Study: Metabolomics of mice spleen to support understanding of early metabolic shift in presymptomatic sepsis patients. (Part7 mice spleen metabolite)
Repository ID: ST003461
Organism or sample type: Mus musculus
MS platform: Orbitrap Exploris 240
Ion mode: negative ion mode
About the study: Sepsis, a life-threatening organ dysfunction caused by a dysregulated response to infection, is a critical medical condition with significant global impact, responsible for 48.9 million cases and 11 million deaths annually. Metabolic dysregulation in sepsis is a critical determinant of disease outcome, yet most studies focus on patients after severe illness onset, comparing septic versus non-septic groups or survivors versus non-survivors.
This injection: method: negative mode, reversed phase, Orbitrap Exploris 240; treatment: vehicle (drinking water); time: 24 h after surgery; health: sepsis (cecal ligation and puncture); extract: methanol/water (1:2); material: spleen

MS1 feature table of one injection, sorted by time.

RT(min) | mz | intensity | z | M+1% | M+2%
2.68 | 102.934 | 8.0e4 | - | - | -
2.68 | 122.894 | 5.6e4 | - | - | -
2.69 | 189.871 | 1.5e5 | - | - | -
2.69 | 133.907 | 1.2e5 | - | - | -
2.69 | 123.878 | 1.1e5 | - | - | -
2.69 | 173.926 | 1.1e5 | - | - | -
2.69 | 85.947 | 1.1e5 | - | - | -
2.69 | 144.923 | 9.6e4 | - | - | -
2.69 | 228.846 | 8.6e4 | - | - | -
2.69 | 119.907 | 6.5e4 | - | - | -
2.69 | 230.843 | 6.0e4 | - | - | -
2.69 | 157.863 | 5.9e4 | - | - | -
2.69 | 240.872 | 5.8e4 | - | - | -
2.69 | 171.879 | 5.6e4 | - | - | -
2.69 | 101.934 | 4.5e4 | - | - | -
2.69 | 267.887 | 3.8e4 | - | - | -
2.69 | 130.936 | 3.8e4 | - | - | -
2.69 | 163.897 | 3.6e4 | - | - | -
2.71 | 169.907 | 7.5e4 | - | - | -
2.71 | 181.907 | 3.6e4 | - | - | -
2.72 | 123.902 | 1.7e5 | - | - | -
2.72 | 358.107 | 5.1e4 | - | - | -
2.72 | 403.105 | 5.0e4 | - | - | -
2.73 | 275.919 | 1.0e5 | - | - | -
2.73 | 248.904 | 9.6e4 | - | - | -
2.74 | 238.875 | 1.5e5 | - | - | -
2.74 | 293.885 | 1.3e5 | - | - | -
2.74 | 265.890 | 1.0e5 | - | - | -
2.74 | 165.844 | 9.0e4 | - | - | -
2.74 | 283.856 | 7.7e4 | - | - | -
2.74 | 242.887 | 7.5e4 | - | - | -
2.74 | 210.879 | 7.2e4 | - | - | -
2.74 | 285.853 | 5.4e4 | - | - | -
2.74 | 295.882 | 4.3e4 | - | - | -
2.74 | 150.876 | 4.0e4 | - | - | -
2.74 | 173.876 | 3.6e4 | - | - | -
2.81 | 102.949 | 2.5e5 | - | - | -
2.83 | 145.881 | 7.5e4 | - | - | -
2.83 | 195.907 | 4.2e4 | - | - | -
2.84 | 187.874 | 2.2e5 | - | - | -
2.84 | 101.934 | 3.5e4 | - | - | -
2.88 | 123.902 | 1.8e5 | - | - | -
2.91 | 145.941 | 4.6e4 | - | - | -
2.92 | 141.912 | 6.5e4 | - | - | -
2.94 | 308.162 | 7.0e4 | 1 | 12 | -
2.94 | 192.929 | 5.1e4 | - | - | -
2.96 | 102.934 | 7.4e4 | - | - | -
2.96 | 461.795 | 4.0e4 | 1 | 34 | -
2.97 | 465.787 | 1.3e5 | 1 | 29 | -
2.97 | 263.071 | 5.8e4 | - | - | -
3.00 | 260.125 | 1.5e5 | 1 | 12 | -
3.00 | 133.907 | 1.2e5 | - | - | -
3.04 | 344.031 | 5.1e4 | - | - | -
3.05 | 345.039 | 3.4e4 | - | - | -
3.08 | 332.031 | 2.0e5 | 1 | 14 | -
3.08 | 311.974 | 2.0e5 | 1 | 9 | 62
3.08 | 322.003 | 2.0e5 | 1 | 10 | 25
3.09 | 187.861 | 6.0e4 | - | - | -
3.09 | 189.858 | 4.3e4 | - | - | -
3.09 | 286.026 | 4.2e4 | - | - | -
3.09 | 275.997 | 3.5e4 | - | - | -
3.09 | 287.034 | 3.5e4 | - | - | -
3.14 | 163.847 | 2.6e5 | - | - | -
3.14 | 119.907 | 5.4e4 | - | - | -
3.14 | 216.871 | 4.5e4 | - | - | -
3.14 | 203.844 | 4.5e4 | - | - | -
3.14 | 159.860 | 3.7e4 | - | - | -
3.23 | 199.899 | 2.1e5 | - | - | -
3.24 | 288.157 | 5.3e4 | - | - | -
3.27 | 304.145 | 5.8e4 | 1 | 17 | -
3.32 | 230.115 | 4.2e4 | - | - | -
3.34 | 366.943 | 1.2e5 | - | - | -
3.34 | 387.001 | 9.7e4 | 1 | 14 | -
3.34 | 368.940 | 6.5e4 | - | - | -
3.34 | 276.102 | 5.7e4 | - | - | -
3.35 | 376.972 | 7.7e4 | - | - | -
3.35 | 288.084 | 6.5e4 | - | - | -
3.36 | 136.863 | 1.2e5 | - | - | -
3.36 | 249.091 | 8.3e4 | - | - | -
3.36 | 187.861 | 4.4e4 | - | - | -
3.36 | 339.838 | 4.1e4 | - | - | -
3.39 | 159.869 | 4.0e4 | - | - | -
3.40 | 119.907 | 6.8e4 | - | - | -
3.42 | 102.934 | 8.7e4 | - | - | -
3.44 | 439.096 | 6.5e4 | - | - | -
3.45 | 151.897 | 4.3e4 | - | - | -
3.45 | 216.870 | 3.8e4 | - | - | -
3.47 | 352.853 | 7.8e4 | - | - | -
3.49 | 244.130 | 1.5e5 | 1 | 11 | -
3.49 | 455.758 | 3.9e4 | 1 | 42 | -
3.50 | 496.790 | 6.4e4 | - | - | -
3.50 | 484.790 | 3.5e4 | - | - | -
3.50 | 302.147 | 3.5e4 | - | - | -
3.51 | 498.785 | 5.9e4 | - | - | -
3.52 | 512.794 | 4.1e4 | - | - | -
3.54 | 91.912 | 9.2e4 | - | - | -
3.55 | 203.104 | 1.5e5 | - | - | -
3.55 | 318.016 | 1.1e5 | 1 | 11 | -
3.55 | 307.987 | 9.3e4 | - | - | -
3.55 | 297.958 | 6.9e4 | - | - | -
3.55 | 299.955 | 3.8e4 | - | - | -
3.60 | 123.902 | 1.6e5 | - | - | -
3.60 | 455.787 | 3.7e4 | - | - | -
3.67 | 116.929 | 2.6e5 | - | - | -
3.67 | 102.934 | 9.5e4 | - | - | -
3.67 | 500.785 | 5.0e4 | - | - | -
3.70 | 307.856 | 1.5e5 | - | - | -
3.71 | 153.913 | 1.8e5 | - | - | -
3.71 | 155.910 | 6.7e4 | - | - | -
3.72 | 100.934 | 2.2e5 | - | - | -
3.72 | 119.908 | 4.7e4 | - | - | -
3.72 | 126.874 | 4.1e4 | - | - | -
3.77 | 119.908 | 5.6e4 | - | - | -
3.77 | 130.936 | 3.4e4 | - | - | -
3.79 | 167.021 | 2.3e5 | - | - | -
3.79 | 165.005 | 1.3e5 | - | - | -
3.82 | 89.024 | 2.6e5 | - | - | -
3.83 | 360.099 | 1.8e5 | 1 | 15 | -
3.83 | 342.997 | 1.7e5 | - | - | -
3.83 | 264.981 | 1.4e5 | - | - | -
3.83 | 276.018 | 1.4e5 | 1 | 9 | 14
3.83 | 596.882 | 8.7e4 | 1 | 29 | -
3.83 | 433.948 | 8.1e4 | 1 | 24 | -
3.83 | 231.020 | 7.6e4 | - | - | -
3.83 | 254.952 | 7.5e4 | - | - | -
3.83 | 389.003 | 6.7e4 | - | - | -
3.83 | 265.989 | 6.4e4 | - | - | -
3.83 | 321.015 | 5.9e4 | - | - | -
3.83 | 266.978 | 5.0e4 | - | - | -
3.83 | 213.918 | 4.9e4 | - | - | -
3.83 | 392.945 | 4.9e4 | - | - | -
3.83 | 421.948 | 4.8e4 | - | - | -
3.83 | 474.092 | 4.8e4 | - | - | -
3.83 | 332.969 | 4.7e4 | - | - | -
3.83 | 284.026 | 4.0e4 | - | - | -
3.83 | 406.104 | 3.9e4 | - | - | -
3.83 | 220.991 | 3.8e4 | - | - | -
3.83 | 273.015 | 3.7e4 | - | - | -
3.85 | 128.878 | 8.8e4 | - | - | -
3.85 | 164.836 | 7.4e4 | - | - | -
3.85 | 187.861 | 5.1e4 | - | - | -
3.85 | 339.838 | 4.8e4 | - | - | -
3.85 | 153.900 | 3.9e4 | - | - | -
3.85 | 189.858 | 3.5e4 | - | - | -
3.86 | 136.863 | 1.3e5 | - | - | -
3.86 | 238.858 | 3.5e4 | - | - | -
3.89 | 509.797 | 3.4e4 | - | - | -
3.92 | 500.785 | 4.5e4 | - | - | -
3.93 | 654.720 | 3.6e4 | 1 | 42 | -
3.96 | 116.929 | 2.5e5 | - | - | -
3.96 | 252.916 | 9.1e4 | - | - | -
3.96 | 125.899 | 6.5e4 | - | - | -
3.96 | 309.856 | 5.2e4 | - | - | -
3.97 | 100.934 | 1.9e5 | - | - | -
3.97 | 220.909 | 8.0e4 | - | - | -
3.97 | 216.870 | 3.9e4 | - | - | -
3.97 | 119.908 | 3.9e4 | - | - | -
3.99 | 205.936 | 5.2e4 | - | - | -
4.01 | 294.110 | 5.4e4 | - | - | -
4.02 | 285.073 | 2.5e5 | - | - | -
4.02 | 275.044 | 7.4e4 | - | - | -
4.02 | 241.083 | 4.5e4 | - | - | -
4.02 | 331.078 | 4.4e4 | - | - | -
4.02 | 606.944 | 4.4e4 | 1 | 38 | -
4.02 | 399.065 | 4.3e4 | - | - | -
4.03 | 286.081 | 8.0e4 | - | - | -
4.03 | 353.060 | 5.7e4 | - | - | -
4.03 | 332.031 | 4.8e4 | - | - | -
4.03 | 322.003 | 3.9e4 | - | - | -
4.03 | 161.926 | 3.5e4 | - | - | -
4.04 | 311.974 | 4.4e4 | - | - | -
4.12 | 453.786 | 6.7e4 | 1 | 24 | -
4.12 | 611.718 | 5.6e4 | - | - | -
4.13 | 116.929 | 2.3e5 | - | - | -
4.13 | 511.793 | 1.5e5 | - | - | -
4.13 | 656.715 | 1.4e5 | 1 | 28 | -
4.13 | 303.913 | 1.1e5 | - | - | -
4.13 | 102.934 | 7.3e4 | - | - | -
4.14 | 163.941 | 2.4e5 | - | - | -
4.14 | 233.931 | 1.9e5 | - | - | -
4.14 | 101.941 | 1.9e5 | - | - | -
4.14 | 223.902 | 1.8e5 | - | - | -
4.14 | 179.936 | 1.8e5 | - | - | -
4.14 | 133.907 | 1.4e5 | - | - | -
4.14 | 226.901 | 9.5e4 | - | - | -
4.14 | 160.893 | 6.1e4 | - | - | -
4.14 | 117.936 | 4.2e4 | - | - | -
4.14 | 161.894 | 3.9e4 | - | - | -
4.15 | 304.869 | 2.1e5 | - | - | -
4.15 | 156.895 | 5.1e4 | - | - | -
4.15 | 106.944 | 4.9e4 | - | - | -
4.15 | 203.889 | 4.2e4 | - | - | -
4.16 | 389.003 | 1.8e5 | 1 | 12 | -
4.16 | 596.882 | 1.8e5 | - | - | -
4.16 | 293.008 | 4.2e4 | - | - | -
4.16 | 292.926 | 3.6e4 | - | - | -
4.16 | 158.893 | 3.6e4 | - | - | -
4.16 | 166.051 | 3.6e4 | - | - | -
4.17 | 143.935 | 2.1e5 | - | - | -
4.17 | 254.952 | 1.2e5 | - | - | -
4.17 | 392.945 | 1.0e5 | - | - | -
4.17 | 421.948 | 9.9e4 | - | - | -
4.17 | 292.000 | 7.8e4 | - | - | -
4.17 | 146.931 | 7.3e4 | - | - | -
4.17 | 257.957 | 5.3e4 | - | - | -
4.17 | 130.087 | 4.9e4 | - | - | -
4.17 | 507.037 | 4.8e4 | - | - | -
4.17 | 431.954 | 4.7e4 | - | - | -
4.17 | 579.879 | 3.8e4 | - | - | -
4.17 | 550.876 | 3.6e4 | - | - | -
4.17 | 303.972 | 3.5e4 | - | - | -
4.19 | 358.104 | 2.6e5 | 1 | 12 | -
4.19 | 220.991 | 2.4e5 | - | - | -
4.19 | 273.015 | 1.5e5 | - | - | -
4.19 | 266.978 | 1.4e5 | - | - | -
4.19 | 681.971 | 1.3e5 | 1 | 34 | -
4.19 | 404.109 | 1.1e5 | - | - | -
4.19 | 852.300 | 1.1e5 | 1 | 43 | -
4.19 | 559.181 | 1.1e5 | - | - | -
4.19 | 377.151 | 9.8e4 | - | - | -
4.19 | 608.121 | 9.8e4 | - | - | -
4.19 | 377.089 | 8.0e4 | - | - | -
4.19 | 373.077 | 7.8e4 | - | - | -
4.19 | 89.941 | 7.7e4 | - | - | -
4.19 | 576.283 | 7.6e4 | - | - | -
4.19 | 87.925 | 7.2e4 | - | - | -
4.19 | 523.032 | 6.9e4 | - | - | -
4.19 | 232.028 | 6.8e4 | - | - | -
4.19 | 363.107 | 6.7e4 | - | - | -
4.19 | 274.023 | 6.0e4 | - | - | -
4.19 | 299.007 | 6.0e4 | - | - | -
4.19 | 229.025 | 5.4e4 | - | - | -
4.19 | 246.056 | 5.1e4 | - | - | -
4.19 | 219.983 | 5.1e4 | - | - | -
4.19 | 314.114 | 5.0e4 | - | - | -
4.19 | 317.021 | 5.0e4 | - | - | -
4.19 | 519.038 | 4.7e4 | - | - | -
4.19 | 508.184 | 4.6e4 | - | - | -
4.19 | 396.076 | 4.6e4 | - | - | -
4.19 | 248.023 | 4.5e4 | - | - | -
4.19 | 288.996 | 4.3e4 | - | - | -
4.19 | 489.199 | 4.3e4 | - | - | -
4.19 | 709.966 | 4.2e4 | - | - | -
4.19 | 314.094 | 4.1e4 | - | - | -
4.19 | 486.042 | 4.1e4 | - | - | -
4.19 | 423.094 | 4.0e4 | - | - | -
4.19 | 481.165 | 3.6e4 | - | - | -
4.20 | 284.026 | 2.5e5 | 1 | 11 | -
4.20 | 287.987 | 9.7e4 | - | - | -
4.20 | 103.920 | 9.6e4 | - | - | -
4.20 | 306.080 | 9.5e4 | - | - | -
4.20 | 222.988 | 9.4e4 | - | - | -
4.20 | 255.960 | 8.0e4 | - | - | -
4.20 | 387.943 | 7.0e4 | 1 | 26 | -
4.20 | 256.948 | 6.3e4 | - | - | -
4.20 | 403.087 | 6.2e4 | - | - | -
4.20 | 597.883 | 5.7e4 | 1 | 29 | -
4.20 | 464.063 | 5.6e4 | - | - | -
4.20 | 333.976 | 5.0e4 | - | - | -
4.20 | 256.031 | 4.8e4 | - | - | -
4.20 | 423.948 | 4.5e4 | - | - | -
4.20 | 263.994 | 4.1e4 | - | - | -
4.20 | 419.082 | 4.0e4 | - | - | -
4.20 | 213.010 | 3.7e4 | - | - | -
4.21 | 213.918 | 9.1e4 | - | - | -
4.21 | 219.081 | 8.7e4 | - | - | -
4.21 | 307.969 | 5.6e4 | - | - | -
4.21 | 344.005 | 5.3e4 | - | - | -
4.22 | 136.910 | 1.9e5 | - | - | -
4.22 | 128.878 | 1.1e5 | - | - | -
4.22 | 349.868 | 1.0e5 | - | - | -
4.22 | 332.969 | 9.3e4 | - | - | -
4.22 | 158.908 | 8.9e4 | - | - | -
4.22 | 197.890 | 5.8e4 | - | - | -
4.22 | 317.998 | 5.7e4 | - | - | -
4.22 | 290.929 | 4.8e4 | - | - | -
4.22 | 538.876 | 4.4e4 | - | - | -
4.22 | 305.870 | 4.0e4 | - | - | -
4.22 | 302.875 | 3.8e4 | - | - | -
4.22 | 343.946 | 3.5e4 | - | - | -
4.23 | 126.881 | 1.5e5 | - | - | -
4.23 | 162.893 | 9.1e4 | - | - | -
4.23 | 235.076 | 9.0e4 | - | - | -
4.23 | 159.894 | 6.2e4 | - | - | -
4.23 | 138.907 | 5.9e4 | - | - | -
4.23 | 189.858 | 4.9e4 | - | - | -
4.23 | 98.907 | 4.6e4 | - | - | -
4.23 | 190.888 | 4.3e4 | - | - | -
4.23 | 210.884 | 3.7e4 | - | - | -
4.24 | 223.902 | 1.2e5 | - | - | -
4.24 | 656.715 | 7.6e4 | 1 | 24 | -
4.24 | 252.916 | 6.7e4 | - | - | -
4.24 | 498.785 | 4.5e4 | - | - | -
4.24 | 164.895 | 4.4e4 | - | - | -
4.24 | 207.919 | 4.0e4 | - | - | -
4.24 | 335.862 | 3.6e4 | - | - | -
4.25 | 362.042 | 7.7e4 | - | - | -
4.25 | 352.013 | 5.3e4 | - | - | -
4.26 | 234.928 | 6.9e4 | - | - | -
4.26 | 341.984 | 5.0e4 | - | - | -
4.28 | 274.973 | 1.8e5 | - | - | -
4.28 | 130.051 | 1.1e5 | - | - | -
4.28 | 264.945 | 1.0e5 | - | - | -
4.28 | 88.040 | 4.0e4 | - | - | -
4.28 | 300.921 | 3.7e4 | - | - | -
4.29 | 279.954 | 1.1e5 | - | - | -
4.29 | 234.956 | 9.2e4 | - | - | -
4.29 | 380.886 | 8.0e4 | 1 | 13 | 33
4.29 | 303.913 | 8.0e4 | - | - | -
4.29 | 275.919 | 5.7e4 | - | - | -
4.29 | 397.889 | 5.0e4 | - | - | -
4.29 | 325.959 | 5.0e4 | - | - | -
4.29 | 310.950 | 4.8e4 | - | - | -
4.29 | 302.943 | 4.8e4 | - | - | -
4.29 | 587.353 | 4.4e4 | - | - | -
4.29 | 426.892 | 3.6e4 | - | - | -
4.31 | 217.083 | 1.1e5 | - | - | -
4.31 | 173.093 | 4.7e4 | - | - | -
4.31 | 117.019 | 4.4e4 | - | - | -
4.32 | 248.904 | 9.1e4 | - | - | -
4.32 | 808.420 | 6.5e4 | - | - | -
4.32 | 265.851 | 5.3e4 | - | - | -
4.33 | 219.845 | 1.9e5 | - | - | -
4.33 | 231.871 | 8.5e4 | - | - | -
4.33 | 238.858 | 7.2e4 | - | - | -
4.33 | 255.822 | 6.7e4 | - | - | -
4.33 | 197.808 | 6.5e4 | - | - | -
4.33 | 257.819 | 6.1e4 | - | - | -
4.33 | 275.880 | 5.3e4 | - | - | -
4.33 | 149.887 | 4.7e4 | - | - | -
4.33 | 246.965 | 4.4e4 | - | - | -
4.33 | 253.965 | 4.3e4 | - | - | -
4.34 | 248.887 | 7.1e4 | - | - | -
4.34 | 267.848 | 3.5e4 | - | - | -
4.36 | 157.872 | 1.3e5 | - | - | -
4.36 | 221.843 | 1.2e5 | - | - | -
4.36 | 219.863 | 1.1e5 | - | - | -
4.36 | 209.834 | 1.0e5 | - | - | -
4.36 | 326.830 | 9.5e4 | 1 | 18 | 47
4.36 | 238.875 | 8.9e4 | - | - | -
4.36 | 129.867 | 8.5e4 | - | - | -
4.36 | 187.873 | 8.5e4 | - | - | -
4.36 | 453.786 | 7.4e4 | - | - | -
4.36 | 293.885 | 7.1e4 | - | - | -
4.36 | 213.873 | 5.2e4 | - | - | -
4.36 | 265.890 | 4.6e4 | - | - | -
4.36 | 159.869 | 4.3e4 | - | - | -
4.36 | 263.866 | 4.2e4 | - | - | -
4.36 | 165.844 | 4.0e4 | - | - | -
4.36 | 230.843 | 3.7e4 | - | - | -
4.37 | 229.874 | 2.5e5 | - | - | -
4.37 | 136.863 | 1.2e5 | - | - | -
4.37 | 161.850 | 1.2e5 | - | - | -
4.37 | 163.847 | 1.1e5 | - | - | -
4.37 | 133.907 | 8.0e4 | - | - | -
4.37 | 153.913 | 7.8e4 | - | - | -
4.37 | 195.811 | 5.9e4 | - | - | -
4.37 | 656.715 | 5.6e4 | 1 | 28 | -
4.37 | 153.900 | 5.5e4 | - | - | -
4.37 | 228.846 | 4.7e4 | - | - | -
4.37 | 283.856 | 4.2e4 | - | - | -
4.37 | 285.853 | 3.4e4 | - | - | -
4.38 | 395.241 | 1.6e5 | - | - | -
4.38 | 189.858 | 6.9e4 | - | - | -
4.38 | 137.036 | 4.8e4 | - | - | -
4.38 | 340.854 | 3.5e4 | - | - | -
4.39 | 315.204 | 8.4e4 | - | - | -
4.39 | 407.009 | 6.1e4 | - | - | -
4.40 | 362.042 | 2.0e5 | 1 | 11 | -
4.40 | 341.984 | 1.7e5 | 1 | 11 | 61
4.40 | 262.060 | 1.7e5 | - | - | -
4.40 | 352.013 | 1.7e5 | - | - | -
4.40 | 340.076 | 1.3e5 | - | - | -
4.40 | 343.995 | 1.1e5 | - | - | -
4.40 | 244.130 | 1.0e5 | - | - | -
4.40 | 345.214 | 9.9e4 | - | - | -
4.40 | 317.044 | 9.0e4 | - | - | -
4.40 | 339.838 | 7.7e4 | - | - | -
4.40 | 331.112 | 7.7e4 | - | - | -
4.40 | 264.057 | 5.6e4 | - | - | -
4.40 | 319.045 | 5.0e4 | - | - | -
4.40 | 354.010 | 4.4e4 | - | - | -
4.41 | 582.280 | 2.0e5 | 1 | 32 | -
4.41 | 187.109 | 1.6e5 | - | - | -
4.41 | 315.968 | 1.4e5 | - | - | -
4.41 | 461.065 | 1.3e5 | - | - | -
4.41 | 305.939 | 1.3e5 | - | - | -
4.41 | 483.928 | 1.2e5 | - | - | -
4.41 | 188.941 | 1.2e5 | 1 | 15 | -
4.41 | 307.936 | 8.4e4 | - | - | -
4.41 | 307.015 | 7.2e4 | - | - | -
4.41 | 425.922 | 7.1e4 | - | - | -
4.41 | 229.937 | 6.0e4 | - | - | -
4.41 | 334.005 | 5.8e4 | - | - | -
4.41 | 185.947 | 5.4e4 | - | - | -
4.41 | 367.000 | 4.6e4 | - | - | -
4.41 | 280.999 | 4.3e4 | - | - | -
4.41 | 396.919 | 3.8e4 | - | - | -
4.42 | 215.104 | 9.3e4 | 1 | 15 | -
4.42 | 314.960 | 7.7e4 | - | - | -
